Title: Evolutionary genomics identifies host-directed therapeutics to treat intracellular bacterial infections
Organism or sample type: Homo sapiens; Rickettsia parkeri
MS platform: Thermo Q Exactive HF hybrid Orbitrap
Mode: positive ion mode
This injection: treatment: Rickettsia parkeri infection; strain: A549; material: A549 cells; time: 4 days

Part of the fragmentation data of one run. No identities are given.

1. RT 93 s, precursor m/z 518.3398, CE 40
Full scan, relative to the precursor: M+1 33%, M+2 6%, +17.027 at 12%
57.071, 69
86.097, 4
104.108, 31
146.982, 4
183.079, 3
263.047, 90
301.784, 9
319.109, 71
355.941, 3
375.172, 100
431.235, 72
459.247, 13
487.299, 63
518.337, 28

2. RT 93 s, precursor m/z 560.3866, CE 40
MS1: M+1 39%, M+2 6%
57.071, 5
74.097, 100

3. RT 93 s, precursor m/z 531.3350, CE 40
59.027, 38
67.977, 31
78.997, 25
94.085, 25
94.950, 27
104.120, 25
124.939, 27
301.806, 100
375.176, 28
531.335, 67

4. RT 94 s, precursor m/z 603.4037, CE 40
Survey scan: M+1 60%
59.061, 100
67.959, 2
116.144, 3
301.811, 4
529.818, 2
545.349, 5

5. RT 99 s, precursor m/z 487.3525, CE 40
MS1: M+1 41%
55.056, 7
57.071, 43
62.061, 33
69.071, 7
99.989, 6
136.076, 7
158.829, 7
263.047, 59
315.339, 12
319.111, 21
346.334, 100
375.172, 66
431.237, 31
431.293, 8

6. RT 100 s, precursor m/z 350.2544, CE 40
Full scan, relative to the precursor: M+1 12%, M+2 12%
56.051, 14
73.096, 10
74.097, 9
84.980, 11
105.074, 78
133.104, 64
135.085, 13
143.090, 15
171.120, 100
218.158, 20
301.793, 34
350.255, 46

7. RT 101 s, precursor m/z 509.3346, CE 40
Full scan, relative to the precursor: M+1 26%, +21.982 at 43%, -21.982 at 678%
120.967, 8
215.809, 10
233.935, 8
264.792, 9
301.785, 14
346.334, 22
448.281, 23
466.294, 100

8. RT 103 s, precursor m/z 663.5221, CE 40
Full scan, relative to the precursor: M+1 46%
88.113, 72
102.128, 100
301.794, 18
436.323, 13

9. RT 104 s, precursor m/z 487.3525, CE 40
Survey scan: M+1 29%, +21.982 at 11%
57.071, 35
62.061, 24
184.122, 20
263.049, 52
279.276, 17
301.767, 36
301.805, 64
315.339, 24
319.111, 31
346.334, 100
375.171, 64
487.353, 21

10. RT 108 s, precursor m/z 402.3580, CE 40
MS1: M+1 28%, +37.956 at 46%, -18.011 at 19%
55.055, 5
57.071, 19
71.087, 9
91.984, 4
283.263, 100
301.788, 13
380.730, 5
402.358, 54

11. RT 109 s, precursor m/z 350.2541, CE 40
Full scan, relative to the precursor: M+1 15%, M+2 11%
57.071, 13
105.074, 100
109.032, 15
113.060, 16
133.105, 72
135.085, 11
143.090, 13
156.121, 19
171.121, 82
218.158, 14
285.101, 11
301.795, 21
350.256, 38

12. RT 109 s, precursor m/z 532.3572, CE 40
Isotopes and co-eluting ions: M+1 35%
57.071, 57
120.967, 82
263.048, 100
319.111, 85
325.167, 48
331.003, 49
431.231, 89
444.277, 49
487.295, 70
532.363, 54

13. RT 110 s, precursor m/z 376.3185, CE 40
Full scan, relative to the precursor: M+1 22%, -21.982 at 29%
51.960, 4
281.880, 4
301.809, 4
376.319, 100

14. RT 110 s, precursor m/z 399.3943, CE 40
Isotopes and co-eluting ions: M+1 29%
55.055, 33
95.086, 46
229.186, 38
301.808, 41
313.878, 37
319.300, 100
331.125, 33
336.327, 88

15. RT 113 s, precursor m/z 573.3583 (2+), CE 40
81.071, 12
105.070, 100
110.941, 14
258.217, 14
301.798, 17
389.051, 13
402.678, 12
573.350, 13
713.014, 14

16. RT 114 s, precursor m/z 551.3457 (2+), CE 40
86.097, 12
89.060, 6
105.071, 100
125.001, 6
129.135, 7
129.147, 6
133.086, 7
158.433, 6
184.074, 40
185.077, 9
210.829, 6
301.788, 10
310.808, 7
930.250, 7

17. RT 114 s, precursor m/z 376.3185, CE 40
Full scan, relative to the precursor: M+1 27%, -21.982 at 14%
62.350, 5
74.197, 5
92.815, 5
96.187, 5
129.545, 5
208.713, 5
292.601, 6
301.799, 8
376.319, 100

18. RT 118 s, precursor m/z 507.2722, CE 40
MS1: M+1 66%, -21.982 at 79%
86.097, 3
104.108, 3
125.000, 3
176.963, 1
184.074, 2
301.783, 4
507.273, 100

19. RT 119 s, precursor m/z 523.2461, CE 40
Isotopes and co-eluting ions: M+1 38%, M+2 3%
184.075, 10
301.811, 8
512.726, 5
523.248, 100

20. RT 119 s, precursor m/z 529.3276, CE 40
86.098, 29
91.055, 28
104.108, 42
108.972, 31
110.855, 29
133.102, 100
184.075, 33
301.766, 34
301.801, 98

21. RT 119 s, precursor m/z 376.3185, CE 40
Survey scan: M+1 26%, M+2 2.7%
88.113, 2
301.778, 2
320.239, 2
376.319, 100

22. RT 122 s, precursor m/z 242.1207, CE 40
93.059, 7
106.066, 63
127.114, 4
242.121, 100

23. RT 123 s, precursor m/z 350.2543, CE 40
72.064, 14
105.073, 70
107.053, 13
114.064, 13
115.094, 15
133.105, 100
135.085, 15
143.089, 16
151.097, 18
156.120, 12
171.120, 99
218.157, 28
350.254, 28

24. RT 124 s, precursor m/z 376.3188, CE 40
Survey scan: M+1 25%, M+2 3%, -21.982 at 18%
76.910, 6
87.881, 7
301.781, 11
376.319, 100

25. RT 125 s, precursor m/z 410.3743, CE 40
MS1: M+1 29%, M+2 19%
59.061, 100
118.966, 9
301.801, 10
303.251, 12

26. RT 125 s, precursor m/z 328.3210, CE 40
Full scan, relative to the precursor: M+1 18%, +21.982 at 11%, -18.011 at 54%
56.051, 18
98.985, 68
106.066, 32
202.223, 11
301.795, 18
310.311, 100
328.322, 15

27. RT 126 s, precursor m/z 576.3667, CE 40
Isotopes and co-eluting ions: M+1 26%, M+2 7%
86.098, 31
98.958, 14
121.066, 21
125.000, 17
184.073, 100
213.112, 21
301.782, 37
500.563, 15

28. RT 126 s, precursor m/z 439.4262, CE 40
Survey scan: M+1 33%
88.113, 100
101.077, 4
239.150, 4
301.804, 7

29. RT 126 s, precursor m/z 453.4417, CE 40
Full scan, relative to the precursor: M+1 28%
60.082, 11
89.060, 6
102.129, 100
301.777, 14

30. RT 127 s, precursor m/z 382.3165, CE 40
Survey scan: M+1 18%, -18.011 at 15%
50.091, 50
61.279, 62
70.630, 64
77.632, 56
111.031, 70
185.802, 81
301.797, 100

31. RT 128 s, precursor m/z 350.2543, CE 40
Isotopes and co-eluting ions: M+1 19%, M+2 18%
77.043, 19
89.061, 33
105.074, 77
107.053, 20
115.095, 22
133.104, 100
135.084, 21
143.089, 25
151.097, 27
171.120, 95
218.157, 24
301.783, 37
301.816, 19
350.256, 53

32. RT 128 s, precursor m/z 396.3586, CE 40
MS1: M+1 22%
63.897, 47
89.319, 50
158.155, 55
202.387, 57
301.796, 100

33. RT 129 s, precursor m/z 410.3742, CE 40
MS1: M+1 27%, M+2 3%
52.031, 4
59.061, 100
126.038, 4
127.041, 7
128.034, 16
230.786, 5
266.821, 5
298.786, 4
301.799, 8

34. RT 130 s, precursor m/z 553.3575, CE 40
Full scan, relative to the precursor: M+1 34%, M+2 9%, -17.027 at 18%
61.923, 6
76.047, 7
81.046, 15
122.072, 100
126.038, 12
229.029, 7
301.782, 12
301.817, 10
357.358, 7
400.450, 7

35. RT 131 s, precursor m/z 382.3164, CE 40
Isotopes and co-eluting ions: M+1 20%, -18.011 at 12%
67.962, 70
132.124, 60
146.095, 71
278.108, 68
301.791, 100
338.255, 77

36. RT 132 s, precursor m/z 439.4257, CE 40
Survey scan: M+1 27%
53.426, 11
54.423, 12
88.113, 100
95.270, 12
97.247, 11
114.628, 11
117.778, 11
234.465, 11
301.782, 12
301.816, 13
316.495, 11

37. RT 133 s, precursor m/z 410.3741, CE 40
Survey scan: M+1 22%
59.061, 100
72.041, 10
83.074, 9
88.113, 9
265.000, 9
301.799, 13

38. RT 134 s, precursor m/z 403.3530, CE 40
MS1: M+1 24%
64.335, 29
64.809, 28
67.609, 33
70.006, 27
99.453, 27
106.493, 32
152.234, 31
161.672, 26
165.764, 26
200.670, 24
256.064, 31
301.779, 100

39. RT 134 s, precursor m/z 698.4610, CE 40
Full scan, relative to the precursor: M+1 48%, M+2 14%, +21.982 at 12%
58.066, 4
60.082, 6
62.026, 3
86.097, 32
104.108, 3
125.000, 14
151.824, 3
184.074, 100
205.258, 3
217.746, 3
222.089, 4
301.798, 4
664.455, 6

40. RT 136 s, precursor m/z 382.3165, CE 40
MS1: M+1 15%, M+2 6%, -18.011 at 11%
87.045, 52
105.142, 54
147.052, 43
301.780, 100
301.814, 65
333.217, 52

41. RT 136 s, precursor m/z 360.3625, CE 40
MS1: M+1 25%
54.988, 5
58.066, 49
91.055, 98
166.795, 5
268.301, 27
274.893, 6
291.052, 5
301.797, 7
322.931, 6
360.362, 100

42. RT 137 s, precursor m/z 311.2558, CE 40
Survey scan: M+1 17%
231.954, 8
231.981, 9
233.191, 9
301.778, 10
311.257, 100

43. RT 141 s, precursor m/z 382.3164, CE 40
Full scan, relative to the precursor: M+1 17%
51.527, 51
55.483, 47
103.076, 65
104.753, 48
106.701, 56
123.786, 55
165.370, 58
301.794, 100

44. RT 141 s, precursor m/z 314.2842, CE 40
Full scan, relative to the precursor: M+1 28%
56.966, 3
91.055, 7
107.074, 8
164.064, 4
314.285, 100

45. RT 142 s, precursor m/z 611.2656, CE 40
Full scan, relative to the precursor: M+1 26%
62.977, 11
124.938, 30
167.980, 37
289.879, 13
301.784, 18
301.817, 14
350.342, 11
465.237, 75
526.290, 100

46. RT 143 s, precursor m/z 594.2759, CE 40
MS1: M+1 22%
124.938, 21
167.980, 38
184.073, 16
301.791, 38
465.235, 96
526.291, 100

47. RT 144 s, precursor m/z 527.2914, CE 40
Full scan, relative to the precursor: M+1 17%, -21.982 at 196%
61.020, 9
62.983, 17
74.973, 9
77.007, 11
89.060, 10
124.938, 32
167.980, 28
176.009, 9
301.801, 11
309.232, 8
465.848, 8
466.241, 100
466.312, 14
527.292, 97

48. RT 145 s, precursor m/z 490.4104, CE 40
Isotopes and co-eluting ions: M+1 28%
88.113, 100
91.114, 5
301.805, 9
340.308, 6

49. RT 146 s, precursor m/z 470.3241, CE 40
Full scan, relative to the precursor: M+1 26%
57.071, 28
69.071, 16
71.087, 14
77.911, 11
88.113, 15
127.016, 28
299.259, 100
301.795, 23
383.155, 13
407.257, 55

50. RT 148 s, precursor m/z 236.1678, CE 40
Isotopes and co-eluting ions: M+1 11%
56.050, 42
89.002, 6
91.030, 5
100.863, 5
104.071, 100
105.074, 17
107.053, 7
133.105, 15
135.084, 9
171.121, 15
236.168, 43

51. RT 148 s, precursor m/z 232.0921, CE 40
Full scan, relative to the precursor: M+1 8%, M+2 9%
107.087, 5
209.858, 5
219.227, 5
232.092, 100

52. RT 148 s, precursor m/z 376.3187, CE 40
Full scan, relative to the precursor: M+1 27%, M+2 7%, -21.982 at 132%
113.076, 7
216.880, 8
301.779, 14
301.813, 8
376.320, 100

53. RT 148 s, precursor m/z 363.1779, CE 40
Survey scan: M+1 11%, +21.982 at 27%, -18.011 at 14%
73.004, 7
89.061, 14
90.977, 13
158.964, 12
251.051, 10
283.701, 9
301.805, 12
363.177, 100

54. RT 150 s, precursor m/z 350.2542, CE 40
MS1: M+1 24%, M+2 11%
50.901, 11
56.050, 12
89.061, 11
105.074, 89
109.063, 10
115.095, 18
133.104, 63
135.085, 18
143.090, 12
171.121, 100
212.206, 11
218.158, 21
301.804, 23
350.256, 53

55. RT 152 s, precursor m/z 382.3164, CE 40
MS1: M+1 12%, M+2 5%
56.969, 47
186.149, 61
282.133, 61
301.782, 100

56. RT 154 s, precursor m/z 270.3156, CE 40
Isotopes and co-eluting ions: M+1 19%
57.071, 29
71.086, 21
85.102, 10
195.158, 7
234.238, 9
245.202, 7
270.315, 100

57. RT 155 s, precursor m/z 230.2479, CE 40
230.141, 22
230.248, 100
301.802, 22
350.465, 18

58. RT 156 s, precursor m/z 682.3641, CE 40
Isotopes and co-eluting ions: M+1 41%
53.896, 43
83.050, 64
86.098, 40
136.178, 38
301.795, 89
337.024, 87
360.072, 43
393.088, 47
394.660, 48
581.239, 95
609.320, 48
637.306, 100

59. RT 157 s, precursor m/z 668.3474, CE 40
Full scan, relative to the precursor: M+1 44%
57.071, 83
83.050, 73
83.068, 29
86.015, 28
91.055, 33
147.117, 65
301.800, 54
337.026, 70
393.086, 51
525.181, 40
581.243, 74
637.308, 100

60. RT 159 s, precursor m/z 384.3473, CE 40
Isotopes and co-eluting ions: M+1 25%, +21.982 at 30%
58.066, 100
81.072, 25
103.076, 33
301.786, 31
329.406, 23
384.345, 72

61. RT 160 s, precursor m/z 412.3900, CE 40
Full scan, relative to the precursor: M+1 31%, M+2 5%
59.061, 100
69.023, 3
113.060, 5
135.125, 3
301.779, 4
354.314, 3

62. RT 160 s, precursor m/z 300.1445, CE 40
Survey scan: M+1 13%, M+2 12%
89.060, 3
93.058, 9
106.066, 45
282.134, 6
300.145, 100

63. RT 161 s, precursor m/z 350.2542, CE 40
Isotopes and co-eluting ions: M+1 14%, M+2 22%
87.064, 15
105.074, 100
107.053, 17
109.032, 13
115.095, 12
128.090, 10
133.105, 82
135.084, 19
143.090, 18
156.120, 13
171.120, 96
218.157, 19
301.792, 21
350.254, 43

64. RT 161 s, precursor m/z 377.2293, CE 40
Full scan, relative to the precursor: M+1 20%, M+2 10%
57.071, 100
89.061, 8
100.077, 14
156.139, 78
192.906, 7
225.869, 6
301.785, 13
336.342, 7
377.231, 21

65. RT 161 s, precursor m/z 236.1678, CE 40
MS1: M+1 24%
56.051, 34
95.905, 10
104.071, 100
105.074, 17
135.085, 11
171.120, 10
236.169, 44

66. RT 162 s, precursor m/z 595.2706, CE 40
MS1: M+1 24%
62.983, 17
124.938, 42
167.980, 41
179.799, 14
194.780, 16
301.794, 18
313.935, 14
317.146, 16
449.240, 88
510.294, 100

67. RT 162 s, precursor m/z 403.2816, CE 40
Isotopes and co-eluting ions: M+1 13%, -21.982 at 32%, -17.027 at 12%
84.085, 25
284.692, 23
301.791, 55
403.283, 100

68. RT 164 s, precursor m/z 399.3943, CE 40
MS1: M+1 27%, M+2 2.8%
55.055, 41
57.071, 40
69.071, 77
81.071, 51
83.086, 64
95.086, 45
97.102, 61
109.101, 37
111.118, 29
121.102, 35
212.201, 49
301.797, 76
319.300, 100
336.327, 81

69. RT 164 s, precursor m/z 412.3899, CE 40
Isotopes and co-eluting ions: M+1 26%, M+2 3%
59.061, 100
113.060, 3
301.772, 3
301.808, 4

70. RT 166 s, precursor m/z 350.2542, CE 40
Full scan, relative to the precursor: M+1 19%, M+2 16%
56.051, 12
69.042, 11
77.043, 21
80.039, 12
105.074, 86
107.053, 16
133.105, 83
135.085, 21
143.088, 16
156.121, 23
171.121, 100
218.157, 22
301.784, 15
350.255, 43

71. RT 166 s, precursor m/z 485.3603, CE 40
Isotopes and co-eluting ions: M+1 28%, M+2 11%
57.054, 9
102.128, 13
205.229, 9
301.797, 10
485.361, 100

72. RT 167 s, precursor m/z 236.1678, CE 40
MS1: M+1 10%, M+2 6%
56.051, 40
104.071, 100
105.074, 21
107.053, 12
119.125, 12
171.121, 25
236.167, 53

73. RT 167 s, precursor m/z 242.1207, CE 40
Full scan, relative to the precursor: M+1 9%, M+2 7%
106.066, 74
121.061, 6
214.090, 5
242.121, 100

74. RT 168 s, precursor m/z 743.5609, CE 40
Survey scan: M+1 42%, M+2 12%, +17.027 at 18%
75.906, 8
301.808, 23
406.847, 9
424.882, 9
462.112, 11
589.205, 11
743.566, 100

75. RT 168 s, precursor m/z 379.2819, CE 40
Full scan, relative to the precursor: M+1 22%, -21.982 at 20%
53.029, 15
175.949, 15
199.921, 15
202.134, 13
294.759, 14
301.801, 23
379.283, 100

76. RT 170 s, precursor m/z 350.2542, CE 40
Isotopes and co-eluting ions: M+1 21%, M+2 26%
87.063, 16
105.074, 74
107.053, 24
113.061, 20
115.095, 15
133.104, 72
143.089, 16
151.097, 14
156.122, 14
171.120, 100
192.025, 13
218.157, 16
301.795, 24
350.255, 44

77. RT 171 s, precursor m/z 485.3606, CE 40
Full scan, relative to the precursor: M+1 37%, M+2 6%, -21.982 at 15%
89.069, 9
102.128, 12
169.221, 9
179.200, 8
291.308, 10
301.794, 16
485.360, 100

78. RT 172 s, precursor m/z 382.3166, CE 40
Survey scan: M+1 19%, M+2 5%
65.085, 70
102.129, 86
301.799, 100

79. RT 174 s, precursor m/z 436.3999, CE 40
57.974, 3
69.035, 10
113.060, 100
195.125, 3
352.123, 3

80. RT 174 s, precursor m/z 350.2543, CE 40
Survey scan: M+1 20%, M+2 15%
77.043, 17
87.064, 13
105.074, 96
105.099, 11
113.060, 18
116.893, 11
133.105, 59
135.084, 11
143.090, 25
171.120, 100
218.157, 23
301.795, 21
310.266, 12
350.256, 58

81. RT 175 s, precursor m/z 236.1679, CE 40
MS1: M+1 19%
56.051, 31
69.968, 12
104.071, 100
133.105, 16
171.121, 14
236.167, 53

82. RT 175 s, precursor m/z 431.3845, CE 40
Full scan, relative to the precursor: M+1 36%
54.229, 40
58.927, 37
120.940, 41
209.443, 45
301.784, 100

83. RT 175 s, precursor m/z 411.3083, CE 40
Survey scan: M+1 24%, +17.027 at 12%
60.939, 8
66.010, 7
78.020, 7
183.990, 7
411.309, 100

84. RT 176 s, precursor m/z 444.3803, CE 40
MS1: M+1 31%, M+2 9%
59.061, 100
69.071, 4
103.854, 4
255.719, 5
301.780, 8
335.900, 5

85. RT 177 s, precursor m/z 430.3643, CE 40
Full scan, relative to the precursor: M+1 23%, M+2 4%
69.910, 58
90.978, 68
301.795, 100
311.294, 93
329.037, 60

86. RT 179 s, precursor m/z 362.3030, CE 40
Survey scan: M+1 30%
248.246, 10
301.791, 26
362.303, 100

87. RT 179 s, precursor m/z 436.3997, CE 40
69.034, 12
74.973, 3
113.060, 100
126.038, 6
301.796, 10
328.823, 3

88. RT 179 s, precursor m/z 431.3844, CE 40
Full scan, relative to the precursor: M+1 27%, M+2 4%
55.055, 45
67.055, 72
81.071, 100
83.087, 32
93.071, 32
95.087, 96
107.086, 55
109.102, 28
163.149, 45
173.133, 56
175.148, 31
221.793, 26
228.196, 37
301.804, 51

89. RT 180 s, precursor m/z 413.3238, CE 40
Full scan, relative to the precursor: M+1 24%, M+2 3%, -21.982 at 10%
301.788, 1
413.324, 100

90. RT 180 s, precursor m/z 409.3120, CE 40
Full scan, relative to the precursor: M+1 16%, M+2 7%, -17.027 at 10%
76.563, 52
81.020, 52
95.836, 55
188.452, 54
301.789, 100
391.827, 55

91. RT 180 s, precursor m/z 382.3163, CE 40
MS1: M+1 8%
100.816, 67
132.183, 66
148.385, 63
167.943, 63
301.807, 100
